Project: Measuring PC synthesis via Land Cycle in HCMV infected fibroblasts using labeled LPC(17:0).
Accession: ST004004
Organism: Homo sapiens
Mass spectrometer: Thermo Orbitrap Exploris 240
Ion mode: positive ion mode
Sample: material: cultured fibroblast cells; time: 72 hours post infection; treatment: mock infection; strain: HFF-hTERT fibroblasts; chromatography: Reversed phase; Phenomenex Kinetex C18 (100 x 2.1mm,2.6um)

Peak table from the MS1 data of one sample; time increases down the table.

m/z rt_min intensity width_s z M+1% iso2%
352.965 1.75 4.8e4 26 - - -
307.154 1.75 4.5e4 7 - - -
430.202 1.75 4.2e4 12 - - -
264.967 1.75 4.2e4 13 - - -
323.937 1.75 4.1e4 16 - - -
386.290 1.75 4.1e4 11 - - -
525.001 1.75 4.1e4 6 - - -
215.040 1.76 1.3e5 32 - - -
456.977 1.76 1.0e5 24 - - -
271.079 1.76 6.2e4 16 - - -
217.107 1.76 6.0e4 26 - - -
278.983 1.76 5.7e4 18 - - -
747.755 1.76 5.4e4 6 - - -
232.092 1.76 4.7e4 12 - - -
253.068 1.76 4.4e4 21 - - -
1271.379 1.76 4.0e4 4 - - -
498.933 1.77 7.9e4 13 - - -
512.948 1.77 5.1e4 9 - - -
642.285 1.77 4.2e4 17 - - -
364.984 1.78 2.9e5 27 - - -
262.970 1.78 2.8e5 26 - - -
295.064 1.78 2.6e5 15 - - -
424.951 1.78 2.2e5 26 1 34 23
410.935 1.78 2.2e5 27 - - -
248.955 1.78 1.8e5 28 - - -
226.180 1.78 1.6e5 15 - - -
411.026 1.78 1.4e5 20 - - -
333.957 1.78 1.4e5 26 - - -
415.088 1.78 1.3e5 20 - - -
306.017 1.78 9.9e4 14 - - -
334.955 1.78 9.3e4 21 - - -
348.971 1.78 8.0e4 21 - - -
447.293 1.78 7.9e4 8 - - -
493.065 1.78 7.7e4 17 - - -
530.959 1.78 7.7e4 8 - - -
580.103 1.78 7.2e4 17 - - -
234.939 1.78 6.1e4 18 - - -
368.979 1.78 6.0e4 27 - - -
760.094 1.78 5.8e4 22 - - -
456.886 1.78 5.6e4 16 - - -
436.688 1.78 4.2e4 8 - - -
771.496 1.78 4.0e4 11 - - -
336.953 1.79 2.9e5 27 - - -
438.967 1.79 1.4e5 30 - - -
322.937 1.79 1.4e5 27 - - -
485.008 1.79 1.3e5 26 - - -
320.032 1.79 1.1e5 20 - - -
219.016 1.79 9.9e4 31 - - -
452.982 1.79 8.1e4 29 - - -
353.117 1.79 8.0e4 15 - - -
257.031 1.79 7.8e4 13 - - -
746.079 1.79 6.6e4 16 - - -
465.034 1.79 6.5e4 12 - - -
320.939 1.79 6.0e4 22 - - -
414.930 1.79 5.9e4 17 - - -
384.296 1.79 5.9e4 17 - - -
263.970 1.79 5.8e4 23 - - -
412.932 1.79 5.0e4 9 - - -
447.024 1.79 5.0e4 16 - - -
394.016 1.79 4.9e4 30 - - -
216.965 1.79 4.9e4 6 - - -
548.077 1.80 1.3e5 21 1 46 -
654.086 1.80 8.5e4 21 - - -
277.986 1.80 7.4e4 28 - - -
714.053 1.80 6.3e4 8 - - -
502.928 1.80 5.8e4 25 - - -
820.061 1.80 5.4e4 10 - - -
806.045 1.80 4.6e4 13 - - -
499.024 1.81 1.1e5 33 1 38 -
470.100 1.81 9.2e4 20 - - -
307.014 1.81 8.7e4 17 - - -
425.311 1.81 8.1e4 21 - - -
225.110 1.81 6.1e4 14 - - -
728.068 1.81 5.2e4 13 - - -
309.080 1.82 1.1e5 11 - - -
425.042 1.82 1.1e5 28 - - -
351.968 1.82 9.1e4 23 - - -
640.070 1.82 8.9e4 18 - - -
401.073 1.82 8.1e4 14 - - -
835.240 1.82 6.5e4 18 - - -
308.922 1.82 5.3e4 27 - - -
245.078 1.82 4.9e4 9 - - -
338.950 1.82 4.8e4 22 - - -
451.230 1.82 4.5e4 17 - - -
218.019 1.83 1.1e5 29 - - -
456.084 1.83 1.0e5 20 - - -
334.048 1.83 1.0e5 25 - - -
335.046 1.83 7.7e4 18 - - -
335.185 1.83 5.2e4 18 - - -
347.973 1.84 8.4e4 20 - - -
349.123 1.84 7.4e4 21 - - -
292.999 1.84 5.7e4 27 - - -
349.141 1.84 4.7e4 6 - - -
466.998 1.84 4.7e4 21 - - -
366.981 1.84 4.0e4 19 - - -
305.159 1.85 5.7e4 11 - - -
655.086 1.85 4.4e4 14 - - -
562.093 1.86 9.1e4 25 - - -
365.984 1.86 7.1e4 23 - - -
215.021 1.86 5.3e4 18 - - -
421.047 1.88 7.4e4 34 - - -
364.091 1.88 4.5e4 8 - - -
426.677 1.88 4.2e4 19 - - -
343.115 1.88 4.1e4 9 - - -
507.081 1.89 4.4e4 20 - - -
662.506 1.89 4.3e4 13 - - -
407.031 1.90 1.1e5 23 - - -
502.126 1.90 1.1e5 17 - - -
440.212 1.90 4.1e4 8 - - -
318.942 1.91 4.2e5 31 - - -
346.974 1.91 3.9e5 34 - - -
201.025 1.91 2.1e5 30 - - -
396.920 1.91 1.6e5 27 - - -
354.262 1.91 1.2e5 5 - - -
439.057 1.91 1.2e5 32 1 24 -
576.108 1.91 1.1e5 20 1 37 -
513.040 1.91 1.1e5 29 - - -
516.141 1.91 1.0e5 14 - - -
668.101 1.91 9.5e4 9 - - -
302.947 1.91 7.2e4 6 - - -
544.975 1.91 6.6e4 23 - - -
366.225 1.91 6.5e4 9 - - -
243.076 1.91 6.4e4 9 - - -
259.169 1.91 6.3e4 16 - - -
467.089 1.91 6.3e4 9 - - -
411.935 1.91 5.9e4 23 - - -
214.024 1.91 5.9e4 31 - - -
439.967 1.91 5.4e4 23 - - -
521.097 1.91 4.9e4 7 - - -
288.932 1.91 4.8e4 16 - - -
246.976 1.91 4.5e4 23 - - -
310.236 1.91 4.5e4 12 - - -
308.221 1.91 4.5e4 4 - - -
305.926 1.91 4.3e4 9 - - -
720.464 1.91 4.1e4 7 - - -
274.274 1.92 3.4e5 3 1 21 -
309.131 1.92 2.7e5 16 1 19 -
393.016 1.92 1.8e5 31 - - -
232.035 1.92 1.6e5 31 - - -
323.095 1.92 1.6e5 8 - - -
200.008 1.92 6.2e4 9 - - -
337.953 1.92 5.9e4 28 - - -
254.212 1.92 5.5e4 3 - - -
774.110 1.92 5.1e4 32 - - -
247.107 1.92 5.0e4 11 - - -
423.214 1.92 4.6e4 31 - - -
716.470 1.92 4.5e4 20 - - -
204.003 1.92 4.1e4 11 - - -
317.172 1.93 1.9e5 4 1 20 -
277.180 1.93 1.5e5 6 - - -
221.117 1.93 1.1e5 6 - - -
484.269 1.93 1.1e5 4 - - -
489.225 1.93 9.9e4 5 - - -
311.185 1.93 4.3e4 14 - - -
236.173 1.93 3.9e4 8 - - -
299.162 1.94 7.1e4 6 - - -
366.721 1.94 5.2e4 15 - - -
550.217 1.94 4.3e4 13 - - -
501.383 1.95 1.8e5 28 - - -
622.150 1.95 7.0e4 21 1 44 -
600.553 1.95 4.3e4 12 - - -
203.004 1.96 2.9e5 30 - - -
660.509 1.96 5.1e4 21 - - -
447.347 1.96 4.6e4 18 - - -
718.467 1.96 4.5e4 14 - - -
540.597 1.96 4.3e4 14 - - -
344.243 1.96 4.2e4 10 - - -
369.152 1.96 4.0e4 15 - - -
285.133 1.97 9.5e4 15 1 28 -
453.073 1.97 8.5e4 30 - - -
232.960 1.97 6.9e4 23 - - -
483.353 1.97 6.0e4 23 - - -
774.430 1.97 5.0e4 5 - - -
443.120 1.97 4.9e4 6 - - -
378.107 1.97 4.8e4 6 - - -
542.594 1.97 4.4e4 18 - - -
544.591 1.97 4.4e4 18 - - -
424.680 1.97 4.4e4 10 - - -
440.281 1.98 1.8e5 11 1 26 -
682.117 1.98 7.8e4 26 1 56 -
389.112 1.98 5.8e4 16 - - -
502.386 1.98 4.5e4 10 - - -
439.285 1.99 4.8e4 9 - - -
419.241 2.00 3.3e5 21 1 21 -
267.123 2.00 2.1e5 16 1 23 -
341.196 2.00 2.0e5 10 - - -
414.285 2.00 1.2e5 14 1 24 -
527.055 2.00 6.9e4 26 - - -
310.759 2.00 4.5e4 16 - - -
482.638 2.00 4.2e4 10 - - -
331.113 2.01 1.0e5 26 - - -
397.259 2.01 6.6e4 14 - - -
323.185 2.01 5.7e4 8 - - -
368.718 2.02 4.1e4 16 - - -
445.237 2.03 9.1e4 21 - - -
376.096 2.04 7.5e4 23 - - -
377.093 2.04 5.1e4 13 - - -
308.763 2.06 5.0e4 18 - - -
246.055 2.06 4.0e4 10 - - -
338.267 2.09 2.0e5 16 - - -
